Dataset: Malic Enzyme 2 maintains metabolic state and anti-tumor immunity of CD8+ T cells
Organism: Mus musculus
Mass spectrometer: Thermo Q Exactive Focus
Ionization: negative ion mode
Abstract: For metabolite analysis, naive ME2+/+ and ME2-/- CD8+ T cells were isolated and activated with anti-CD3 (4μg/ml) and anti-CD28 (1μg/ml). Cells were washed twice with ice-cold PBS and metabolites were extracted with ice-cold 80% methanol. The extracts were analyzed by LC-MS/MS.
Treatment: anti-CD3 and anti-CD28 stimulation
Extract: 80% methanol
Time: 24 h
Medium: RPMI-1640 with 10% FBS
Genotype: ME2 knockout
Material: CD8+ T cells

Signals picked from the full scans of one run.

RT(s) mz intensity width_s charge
728 239.078 8.0e5 32 1
728 75.009 5.3e5 49 -
728 92.928 2.2e5 4 -
728 70.030 1.9e5 8 -
728 83.014 1.5e5 25 -
728 308.116 1.4e5 9 -
729 305.046 1.6e6 30 1
729 119.017 1.5e6 12 -
729 149.046 2.7e5 34 -
729 114.028 1.7e5 23 -
729 295.068 1.7e5 11 -
729 181.061 1.4e5 28 -
730 101.025 1.7e6 15 -
730 119.035 1.5e6 37 1
730 115.004 1.4e6 7 -
730 161.046 1.1e6 15 1
730 143.035 6.4e5 26 1
730 131.035 3.3e5 29 -
730 225.062 3.2e5 36 -
730 145.015 1.7e5 17 -
730 321.081 1.4e5 30 -
731 359.120 6.5e5 28 -
731 211.002 3.8e5 6 -
731 201.038 1.9e5 26 -
732 242.052 1.1e6 43 -
732 367.106 6.8e5 23 -
732 153.017 3.6e5 15 -
732 176.984 2.8e5 4 -
732 366.110 1.8e5 23 -
733 196.060 5.9e5 5 -
733 261.060 2.0e5 23 -
733 126.905 1.4e5 5 -
734 114.937 1.0e6 7 -
734 112.986 6.8e5 4 -
734 92.928 5.3e5 4 -
734 116.973 3.8e5 5 -
734 94.925 3.7e5 6 -
734 118.970 1.5e5 5 -
735 272.046 2.2e5 10 -
735 368.110 1.3e5 13 -
735 76.970 6.0e5 48 -
735 99.009 2.3e5 41 -
735 102.056 1.8e5 179 -
736 113.025 1.8e6 9 -
736 196.059 8.0e5 4 1
736 112.986 7.3e5 7 -
736 294.120 3.5e5 10 1
737 121.030 9.9e5 83 -
737 176.984 3.9e5 6 -
737 182.044 1.6e5 12 -
738 165.020 7.3e5 5 -
740 73.030 1.2e6 24 -
740 106.041 3.9e5 5 -
740 126.905 2.8e5 4 -
742 176.984 3.6e5 4 -
742 146.961 1.4e5 51 -
743 119.017 1.7e6 9 -
743 114.937 1.1e6 14 -
743 216.099 6.3e5 8 1
744 145.062 2.4e5 10 -
746 115.004 2.2e6 25 1
746 176.984 4.6e5 5 -
747 165.020 7.1e5 7 1
748 304.062 2.2e5 11 -
751 130.051 5.3e5 22 -
751 310.936 1.9e5 36 -
753 245.044 1.7e6 7 1
753 176.984 6.0e5 9 -
753 188.940 2.7e5 40 -
754 174.993 1.6e6 12 -
754 146.966 1.2e6 11 -
754 73.030 9.2e5 10 -
754 71.014 7.3e5 10 -
754 228.932 5.6e5 41 -
754 179.038 1.8e5 73 -
754 262.908 1.7e5 36 -
757 309.041 6.0e5 11 1
757 246.982 3.7e5 81 -
757 334.897 3.1e5 36 -
757 294.904 2.4e5 34 -
757 129.020 1.7e5 10 -
757 244.906 1.4e5 38 -
758 172.958 5.5e5 13 -
758 304.919 1.4e5 39 -
760 112.986 6.3e5 24 -
760 176.984 6.2e5 11 -
760 268.925 1.9e5 39 -
760 120.017 1.3e5 107 -
761 83.025 6.7e5 24 -
761 400.869 2.1e5 34 -
761 328.880 1.9e5 36 1
761 222.915 1.8e5 38 -
761 286.974 1.5e5 42 -
761 132.057 1.5e5 15 -
761 206.950 1.5e5 39 -
761 96.978 1.4e5 9 -
761 286.891 1.3e5 25 -
763 73.030 1.0e6 17 -
763 181.010 2.4e5 74 -
764 99.007 6.6e5 117 -
764 162.960 3.9e5 44 -
764 134.973 2.0e5 58 -
765 130.051 7.3e5 14 -
765 96.978 1.5e5 53 -
767 174.993 1.7e6 15 -
767 76.970 8.0e5 30 -
767 172.958 5.7e5 21 -
767 204.971 5.6e5 45 -
767 71.014 4.6e5 7 -
767 154.948 2.3e5 92 -
767 143.992 2.2e5 43 -
768 264.926 1.3e5 39 -
770 106.041 1.4e6 6 -
770 108.013 4.9e5 24 -
770 270.943 2.9e5 37 -
770 119.947 2.1e5 45 -
770 322.968 1.6e5 39 -
770 109.041 1.5e5 15 -
770 394.852 1.5e5 31 -
770 134.895 1.3e5 57 -
770 91.030 1.3e5 9 -
771 196.995 4.3e5 66 -
774 146.046 1.3e6 7 -
774 176.984 5.7e5 41 -
774 280.957 1.7e5 41 -
775 194.906 2.2e5 49 -
777 119.017 1.9e6 38 -
777 145.015 1.3e6 10 1
777 101.025 1.1e6 10 1
777 114.937 8.3e5 17 -
777 108.013 6.0e5 8 -
777 166.997 2.4e5 10 -
777 240.965 1.7e5 44 -
778 168.028 4.7e5 10 -
778 159.010 1.5e5 43 -
779 203.023 2.5e5 15 -
779 95.980 2.2e5 103 -
784 130.051 1.3e6 18 -
784 112.986 5.9e5 10 -
784 128.036 5.4e5 13 -
784 102.056 4.5e5 32 -
785 136.986 3.1e5 7 -
787 197.007 4.6e5 8 -
787 272.993 1.8e5 8 -
787 218.989 1.6e5 7 -
787 199.982 1.6e5 8 -
787 212.972 1.5e5 8 -
787 284.039 1.4e5 8 -
788 106.041 6.9e5 7 -
788 250.031 5.7e5 40 -
788 167.998 4.5e5 12 -
788 228.049 2.4e5 34 -
789 201.026 1.8e6 47 -
789 359.046 3.0e5 12 -
789 273.993 2.7e5 18 -
789 116.929 2.6e5 47 -
789 337.064 2.4e5 13 -
789 315.082 2.2e5 28 -
789 208.021 1.9e5 21 -
789 313.985 1.6e5 22 -
791 130.051 1.9e6 7 -
791 168.028 1.6e6 37 1
791 114.937 1.2e6 8 -
791 128.036 1.0e6 18 -
791 231.024 2.8e5 34 -
791 253.006 1.3e5 15 -
792 131.046 2.5e5 13 -
792 173.003 1.7e5 10 -
792 324.028 1.4e5 9 -
793 302.046 2.2e5 10 -
793 172.143 1.4e5 43 -
793 161.046 1.3e5 22 -
794 324.051 1.8e5 10 -
794 201.997 1.4e5 8 -
796 350.041 6.8e5 33 -
796 99.009 4.9e5 9 -
796 307.075 2.3e5 29 -
796 126.905 1.8e5 6 -
796 101.061 1.4e5 31 -
796 139.002 1.4e5 8 -
797 272.089 6.6e5 33 -
797 372.023 2.7e5 30 -
797 330.055 1.9e5 25 -
797 288.067 1.9e5 34 -
797 221.005 1.5e5 9 -
797 657.126 1.4e5 23 -
797 679.108 1.4e5 15 -
798 83.025 1.6e6 25 -
798 109.041 6.4e5 5 -
798 132.057 5.9e5 11 -
798 344.033 2.2e5 25 -
798 131.036 1.6e5 11 -
799 108.013 1.1e6 6 -
799 483.079 2.0e5 23 -
799 190.016 1.4e5 6 -
799 459.061 1.3e5 6 -
799 505.061 1.3e5 31 -
801 179.038 2.0e5 77 -
801 635.144 1.3e5 14 -
802 114.937 1.2e6 19 -
